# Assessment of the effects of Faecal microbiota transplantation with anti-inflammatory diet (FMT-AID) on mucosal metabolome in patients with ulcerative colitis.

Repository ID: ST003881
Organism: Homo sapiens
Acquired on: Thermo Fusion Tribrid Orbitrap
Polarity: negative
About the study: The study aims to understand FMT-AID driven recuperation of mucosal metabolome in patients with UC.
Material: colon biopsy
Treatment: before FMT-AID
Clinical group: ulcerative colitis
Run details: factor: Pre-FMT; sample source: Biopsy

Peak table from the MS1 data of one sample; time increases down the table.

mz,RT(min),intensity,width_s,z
151.0469,2.29,2.9e4,7,-
289.0193,2.29,2.4e4,14,-
325.0414,2.29,2.3e4,9,-
128.0514,2.29,2.0e4,9,-
236.0039,2.29,2.0e4,12,-
208.9844,2.29,1.5e4,71,-
270.9851,2.29,1.5e4,14,-
365.0354,2.29,1.3e4,14,-
197.0316,2.29,1.1e4,67,-
391.9003,2.29,7.1e3,11,-
204.0336,2.32,3.5e4,25,-
151.0300,2.32,2.3e4,7,-
396.1163,2.32,1.5e4,28,-
115.0206,2.32,7.8e3,39,-
273.0730,2.35,2.1e4,21,-
151.0462,2.35,1.7e4,23,-
151.0052,2.35,1.4e4,30,-
331.0914,2.35,1.2e4,27,-
275.0887,2.35,9.3e3,16,-
399.0789,2.35,8.9e3,21,-
130.0872,2.38,7.8e4,83,-
251.9764,2.38,2.3e4,16,-
175.0247,2.41,4.4e4,14,-
295.0937,2.41,1.2e4,16,-
401.0393,2.41,7.5e3,14,-
98.9489,2.41,7.1e3,32,-
456.0840,2.44,2.8e4,12,-
370.9954,2.44,1.5e4,16,-
384.0288,2.44,1.2e4,11,-
428.1403,2.44,1.1e4,18,-
239.0151,2.44,9.8e3,21,-
523.0532,2.44,9.7e3,7,-
234.9863,2.44,9.4e3,50,-
326.9813,2.44,8.6e3,21,-
175.0419,2.44,8.6e3,18,-
544.2376,2.44,7.7e3,21,-
292.1404,2.44,7.5e3,11,-
383.1226,2.47,1.0e5,9,1
316.0415,2.47,6.4e4,12,-
247.9626,2.47,5.8e4,16,-
232.9981,2.47,5.7e4,16,-
310.0248,2.47,5.4e4,12,-
90.9940,2.47,3.6e4,27,-
300.0256,2.47,2.5e4,11,-
378.0121,2.47,2.3e4,11,-
333.0518,2.47,2.2e4,14,-
324.9888,2.47,2.0e4,11,-
424.1365,2.47,1.9e4,11,-
238.0253,2.47,1.5e4,9,-
196.0615,2.47,1.5e4,14,-
215.0286,2.47,1.2e4,12,-
300.9857,2.47,1.1e4,20,-
215.0733,2.47,8.5e3,7,-
123.0279,2.47,8.4e3,91,-
189.0404,2.50,1.0e5,21,1
191.9462,2.50,2.6e4,64,-
209.0568,2.50,2.1e4,14,-
289.0574,2.50,1.9e4,14,-
202.9652,2.50,1.5e4,23,-
327.9977,2.50,1.3e4,36,-
243.0541,2.50,1.2e4,20,-
114.0559,2.50,8.5e3,106,-
149.0454,2.50,7.6e3,59,-
156.0301,2.50,7.0e3,14,-
88.0402,2.53,1.0e5,20,-
198.0384,2.53,7.3e4,18,-
347.1098,2.53,4.8e4,18,-
260.0089,2.53,1.9e4,18,-
175.0611,2.53,7.9e3,12,-
173.5381,2.56,3.6e4,16,-
110.0246,2.56,2.6e4,25,-
289.0776,2.56,2.4e4,16,-
342.9875,2.56,1.6e4,23,-
307.0553,2.56,1.5e4,20,-
91.0061,2.56,1.4e4,9,-
554.1235,2.56,1.2e4,25,-
118.9985,2.56,1.2e4,108,-
368.9921,2.56,1.1e4,28,-
289.0801,2.56,1.0e4,12,-
341.0392,2.59,1.0e5,18,-
319.0784,2.59,8.3e4,16,1
341.0299,2.59,7.9e4,18,1
379.0373,2.59,7.2e4,12,1
387.9849,2.59,5.8e4,14,-
91.0128,2.59,4.1e4,7,-
511.1433,2.59,3.9e4,14,-
290.0652,2.59,2.5e4,18,-
244.0595,2.59,2.4e4,14,-
200.0565,2.59,2.4e4,20,-
333.0578,2.59,1.7e4,12,-
333.0320,2.59,1.1e4,16,-
299.1349,2.59,1.0e4,9,-
411.0684,2.59,9.6e3,16,-
541.0617,2.59,9.0e3,7,-
72.2667,2.59,7.6e3,9,-
333.0941,2.62,1.2e5,14,1
357.0553,2.62,7.4e4,14,1
473.0741,2.62,4.7e4,12,-
331.0785,2.62,2.8e4,18,-
289.0602,2.62,2.0e4,7,-
